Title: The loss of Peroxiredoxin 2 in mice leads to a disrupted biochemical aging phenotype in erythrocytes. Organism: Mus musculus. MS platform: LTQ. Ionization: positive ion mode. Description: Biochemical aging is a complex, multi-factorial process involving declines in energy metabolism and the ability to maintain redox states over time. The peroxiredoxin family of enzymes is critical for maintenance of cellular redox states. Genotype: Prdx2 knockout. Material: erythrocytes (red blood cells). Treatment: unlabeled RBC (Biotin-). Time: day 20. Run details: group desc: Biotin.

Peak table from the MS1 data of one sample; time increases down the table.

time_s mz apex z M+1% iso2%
36 141.2 2.3e4 - - -
36 666.6 1.7e4 - - -
36 856.0 1.4e4 - - -
37 766.5 3.7e4 - - -
37 682.6 3.6e4 - - -
37 427.8 2.3e4 - - -
37 706.9 1.8e4 - - -
37 934.2 1.6e4 - - -
37 833.4 1.6e4 - - -
37 479.8 1.2e4 - - -
37 925.4 1.1e4 1 74 -
37 656.4 1.1e4 - - -
37 109.0 8.2e4 - - -
37 433.2 4.5e4 - - -
37 276.2 3.5e4 - - -
37 495.7 2.7e4 - - -
37 682.3 2.4e4 - - -
37 780.2 2.4e4 - - -
37 829.6 1.3e4 - - -
37 757.5 1.2e4 - - -
37 958.5 1.1e4 - - -
37 715.6 1.1e4 - - -
38 664.5 8.6e4 - - -
38 816.4 6.9e4 1 17 27
38 866.4 5.1e4 - - -
38 764.4 5.1e4 - - -
38 530.6 3.7e4 - - -
38 716.0 2.7e4 - - -
38 834.5 2.6e4 - - -
38 738.4 1.4e4 - - -
38 580.6 7.8e4 1 23 -
38 698.5 6.1e4 1 32 29
38 782.4 5.9e4 1 33 -
38 832.4 4.6e4 - - -
38 882.4 4.5e4 1 42 -
38 846.2 4.2e4 1 47 -
38 848.3 4.0e4 - - -
38 626.4 3.5e4 1 49 -
38 460.6 3.3e4 - - -
38 694.7 3.3e4 1 61 -
